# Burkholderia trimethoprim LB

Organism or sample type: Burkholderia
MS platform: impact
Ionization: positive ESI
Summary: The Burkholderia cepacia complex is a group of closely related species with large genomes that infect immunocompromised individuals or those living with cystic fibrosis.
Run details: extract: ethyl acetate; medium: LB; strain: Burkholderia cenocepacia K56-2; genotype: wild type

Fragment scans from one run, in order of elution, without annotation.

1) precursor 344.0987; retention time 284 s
HIGH [15-50%]: m/z 139.085 335.094 106.998 299.046
TOP [above 50% of base peak]: m/z 344.097

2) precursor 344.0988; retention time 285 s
MID [4-15%]: m/z 182.040 196.095 191.044 70.065 106.998
HIGH [15-50%]: m/z 139.084 335.093
TOP [above 50% of base peak]: m/z 344.097

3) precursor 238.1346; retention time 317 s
LOW [below 4%]: m/z 130.066 157.076
MID [4-15%]: m/z 236.140 196.086 197.095 194.093
TOP [above 50% of base peak]: m/z 238.134

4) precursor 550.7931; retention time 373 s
MID [4-15%]: m/z 183.149 155.081 136.075 231.117 235.145 337.225 263.139 419.726 550.792 217.133 213.087 245.129 211.144 365.217
HIGH [15-50%]: m/z 70.065
TOP [above 50% of base peak]: m/z 230.113

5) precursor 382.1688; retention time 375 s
MID [4-15%]: m/z 70.065 172.133 261.128 187.021 149.074
HIGH [15-50%]: m/z 255.114 215.015 269.186 317.084 299.074
TOP [above 50% of base peak]: m/z 382.168

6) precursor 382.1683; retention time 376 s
MID [4-15%]: m/z 70.065 156.101 172.133 287.073
HIGH [15-50%]: m/z 317.085 255.113 215.015
TOP [above 50% of base peak]: m/z 382.168

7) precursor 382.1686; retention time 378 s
MID [4-15%]: m/z 299.073 172.132 187.021 215.015 70.065
HIGH [15-50%]: m/z 255.114 149.074 317.085
TOP [above 50% of base peak]: m/z 382.168

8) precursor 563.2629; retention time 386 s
MID [4-15%]: m/z 317.085 340.139 373.163 299.075 344.182 317.137 383.670 563.261
HIGH [15-50%]: m/z 382.670 345.184 383.169
TOP [above 50% of base peak]: m/z 382.168

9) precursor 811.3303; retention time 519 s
MID [4-15%]: m/z 411.169
HIGH [15-50%]: m/z 410.166 426.161
TOP [above 50% of base peak]: m/z 409.162 425.157

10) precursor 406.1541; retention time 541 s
MID [4-15%]: m/z 106.074 387.178 267.121 119.048 388.184 153.030 185.011 226.067
HIGH [15-50%]: m/z 286.096 121.064 346.123
TOP [above 50% of base peak]: m/z 105.069

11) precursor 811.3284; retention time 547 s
MID [4-15%]: m/z 426.160
HIGH [15-50%]: m/z 425.156 410.166
TOP [above 50% of base peak]: m/z 409.162

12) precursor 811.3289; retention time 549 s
MID [4-15%]: m/z 426.159 422.148 234.065
HIGH [15-50%]: m/z 425.156 410.165
TOP [above 50% of base peak]: m/z 409.162

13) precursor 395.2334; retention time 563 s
MID [4-15%]: m/z 303.190 292.202 378.267 217.114 293.185 218.129 209.128 208.108
HIGH [15-50%]: m/z 302.186 377.263 275.176
TOP [above 50% of base peak]: m/z 395.233 376.260

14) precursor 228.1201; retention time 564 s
HIGH [15-50%]: m/z 208.108 140.037 158.049
TOP [above 50% of base peak]: m/z 217.113

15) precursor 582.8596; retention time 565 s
MID [4-15%]: m/z 396.236 405.241 376.262
HIGH [15-50%]: m/z 395.734 404.740
TOP [above 50% of base peak]: m/z 395.232 582.858 404.239

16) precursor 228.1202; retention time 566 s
MID [4-15%]: m/z 158.048 209.100 226.119 84.080
HIGH [15-50%]: m/z 140.038
TOP [above 50% of base peak]: m/z 217.114 208.108

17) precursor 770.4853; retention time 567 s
MID [4-15%]: m/z 404.238 395.734 377.262 394.289 404.741 583.861 396.235
HIGH [15-50%]: m/z 376.260 395.233 393.286 582.858 399.244 583.360
TOP [above 50% of base peak]: m/z 398.241

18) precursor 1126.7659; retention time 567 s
MID [4-15%]: m/z 752.515
HIGH [15-50%]: m/z 751.511 377.263
TOP [above 50% of base peak]: m/z 376.259

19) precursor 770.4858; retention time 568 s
MID [4-15%]: m/z 404.238 395.734 377.263 404.740 394.289 583.862
HIGH [15-50%]: m/z 376.260 395.232 582.858 393.286 399.245 583.360
TOP [above 50% of base peak]: m/z 398.241

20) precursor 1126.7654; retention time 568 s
MID [4-15%]: m/z 752.514
HIGH [15-50%]: m/z 751.511 377.263
TOP [above 50% of base peak]: m/z 376.259

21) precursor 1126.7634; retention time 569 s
MID [4-15%]: m/z 752.514
HIGH [15-50%]: m/z 377.262 751.511
TOP [above 50% of base peak]: m/z 376.259

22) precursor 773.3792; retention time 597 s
MID [4-15%]: m/z 332.134 175.015 275.067 231.077 773.381
HIGH [15-50%]: m/z 388.196
TOP [above 50% of base peak]: m/z 331.130 387.192

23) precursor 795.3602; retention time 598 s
MID [4-15%]: m/z 795.359
HIGH [15-50%]: m/z 410.177
TOP [above 50% of base peak]: m/z 409.174

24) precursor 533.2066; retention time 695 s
HIGH [15-50%]: m/z 533.367
TOP [above 50% of base peak]: m/z 533.207

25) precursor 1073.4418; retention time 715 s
LOW [below 4%]: m/z 539.211
TOP [above 50% of base peak]: m/z 1073.443

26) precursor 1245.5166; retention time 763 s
LOW [below 4%]: m/z 155.070
TOP [above 50% of base peak]: m/z 1245.516

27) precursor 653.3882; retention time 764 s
MID [4-15%]: m/z 181.025 313.120 599.255
TOP [above 50% of base peak]: m/z 653.387

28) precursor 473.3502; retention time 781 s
MID [4-15%]: m/z 359.210 267.163 285.173 323.228 303.183 95.085
HIGH [15-50%]: m/z 322.728 112.028 473.349 223.049 217.127 131.001
TOP [above 50% of base peak]: m/z 322.226

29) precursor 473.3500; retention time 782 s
MID [4-15%]: m/z 303.184 323.230 95.086 85.101 149.012 377.220 360.218 226.133 121.033 268.165
HIGH [15-50%]: m/z 112.028 322.729 217.128 131.001 223.049 267.163 473.350 359.209 285.173
TOP [above 50% of base peak]: m/z 322.227

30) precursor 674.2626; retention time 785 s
MID [4-15%]: m/z 401.112 155.070 469.138 87.044 278.091 383.102 321.110 297.064 487.147 244.078 173.081 407.146 235.071
HIGH [15-50%]: m/z 315.074 69.033
TOP [above 50% of base peak]: m/z 674.259

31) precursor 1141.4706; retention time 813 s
LOW [below 4%]: m/z 539.210 625.243 711.283 883.355 797.319 367.138 453.177
TOP [above 50% of base peak]: m/z 1141.464

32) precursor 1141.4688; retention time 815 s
LOW [below 4%]: m/z 625.246 453.173
TOP [above 50% of base peak]: m/z 1141.469

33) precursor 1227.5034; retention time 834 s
LOW [below 4%]: m/z 155.071 711.282
TOP [above 50% of base peak]: m/z 1227.502

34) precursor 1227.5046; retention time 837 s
TOP [above 50% of base peak]: m/z 1227.505

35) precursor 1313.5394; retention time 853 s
LOW [below 4%]: m/z 155.070
TOP [above 50% of base peak]: m/z 1313.541

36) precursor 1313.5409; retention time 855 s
TOP [above 50% of base peak]: m/z 1313.538

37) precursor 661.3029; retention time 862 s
MID [4-15%]: m/z 605.241 606.243 456.138
HIGH [15-50%]: m/z 455.137
TOP [above 50% of base peak]: m/z 661.302

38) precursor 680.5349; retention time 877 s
MID [4-15%]: m/z 354.270 516.399 351.260
HIGH [15-50%]: m/z 515.396 350.759 515.898 231.143
TOP [above 50% of base peak]: m/z 350.258 353.266

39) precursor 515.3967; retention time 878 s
MID [4-15%]: m/z 313.205 131.001 351.260 331.215 240.149 85.101 95.085 405.253 313.275
HIGH [15-50%]: m/z 350.759 231.143 515.396 112.028 223.049 295.195 387.242
TOP [above 50% of base peak]: m/z 350.258

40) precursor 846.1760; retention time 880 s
MID [4-15%]: m/z 351.261 516.398
HIGH [15-50%]: m/z 350.759 515.395 515.897
TOP [above 50% of base peak]: m/z 350.257

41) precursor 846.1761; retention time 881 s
MID [4-15%]: m/z 351.260 516.399
HIGH [15-50%]: m/z 350.759 515.396 515.897
TOP [above 50% of base peak]: m/z 350.257

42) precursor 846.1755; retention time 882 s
MID [4-15%]: m/z 351.260 516.398
HIGH [15-50%]: m/z 350.759 515.395 515.897
TOP [above 50% of base peak]: m/z 350.257

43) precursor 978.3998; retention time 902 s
MID [4-15%]: m/z 155.070 976.400 975.386 976.895 69.033
HIGH [15-50%]: m/z 975.897
TOP [above 50% of base peak]: m/z 978.398

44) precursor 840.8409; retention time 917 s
MID [4-15%]: m/z 838.336 367.137 155.071 453.173 711.285 69.033
HIGH [15-50%]: m/z 837.835
TOP [above 50% of base peak]: m/z 840.840

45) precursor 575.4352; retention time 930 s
MID [4-15%]: m/z 326.209
HIGH [15-50%]: m/z 575.435 343.216 308.198
TOP [above 50% of base peak]: m/z 307.195 325.205

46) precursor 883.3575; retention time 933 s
MID [4-15%]: m/z 881.355 880.349 155.071 453.172 69.033 367.135
HIGH [15-50%]: m/z 880.854
TOP [above 50% of base peak]: m/z 883.357

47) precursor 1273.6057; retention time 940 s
MID [4-15%]: m/z 581.243 639.312 582.246
HIGH [15-50%]: m/z 1273.606 638.309
TOP [above 50% of base peak]: m/z 637.306

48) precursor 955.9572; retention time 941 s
MID [4-15%]: m/z 582.247 639.313
HIGH [15-50%]: m/z 638.310 581.243
TOP [above 50% of base peak]: m/z 637.306

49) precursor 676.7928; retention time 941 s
MID [4-15%]: m/z 525.180 582.246 656.278 393.087 665.784 656.779
HIGH [15-50%]: m/z 638.310 665.282 147.117
TOP [above 50% of base peak]: m/z 637.305 581.243

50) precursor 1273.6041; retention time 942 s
MID [4-15%]: m/z 581.243 639.312
HIGH [15-50%]: m/z 638.309 1273.604
TOP [above 50% of base peak]: m/z 637.306

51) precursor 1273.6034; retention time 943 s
MID [4-15%]: m/z 581.243 639.312 582.247
HIGH [15-50%]: m/z 638.309 1273.605
TOP [above 50% of base peak]: m/z 637.306

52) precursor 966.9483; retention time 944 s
MID [4-15%]: m/z 582.247 639.312 661.293 654.332
HIGH [15-50%]: m/z 581.242 638.309 660.292
TOP [above 50% of base peak]: m/z 637.305 659.287 966.949

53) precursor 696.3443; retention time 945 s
MID [4-15%]: m/z 656.277 656.780 665.785 469.117 639.312 394.087
HIGH [15-50%]: m/z 393.085 638.310 659.288 525.180 337.023 147.116 665.283 582.247
TOP [above 50% of base peak]: m/z 637.304 581.243

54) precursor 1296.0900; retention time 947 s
MID [4-15%]: m/z 1293.077 978.438 1294.085 1292.574 661.293 637.305 1294.583 978.938
HIGH [15-50%]: m/z 1296.085 660.290 977.937 977.434 1293.581
TOP [above 50% of base peak]: m/z 659.287

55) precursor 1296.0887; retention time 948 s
MID [4-15%]: m/z 1293.080 978.439 1294.085 637.305 661.293 1292.574 978.942 974.934 975.455
HIGH [15-50%]: m/z 1296.086 660.290 977.937 977.435 1293.583
TOP [above 50% of base peak]: m/z 659.287

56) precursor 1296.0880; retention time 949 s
MID [4-15%]: m/z 1293.587 978.439 1293.080 1294.091 1292.578 637.305 661.295 1294.586 978.939 975.450
HIGH [15-50%]: m/z 1296.088 660.291 977.938 977.437
TOP [above 50% of base peak]: m/z 659.287

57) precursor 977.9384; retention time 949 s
MID [4-15%]: m/z 974.932 975.438 661.293 637.305 975.942 974.428
HIGH [15-50%]: m/z 660.291
TOP [above 50% of base peak]: m/z 659.287 977.938

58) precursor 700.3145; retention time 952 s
MID [4-15%]: m/z 661.294
HIGH [15-50%]: m/z 660.291 563.503
TOP [above 50% of base peak]: m/z 659.287

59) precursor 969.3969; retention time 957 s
LOW [below 4%]: m/z 69.033
MID [4-15%]: m/z 966.894 967.408 155.070 966.384
TOP [above 50% of base peak]: m/z 969.393

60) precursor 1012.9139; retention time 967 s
LOW [below 4%]: m/z 1009.404 69.034
MID [4-15%]: m/z 155.070 1009.916 1010.418
TOP [above 50% of base peak]: m/z 1012.912
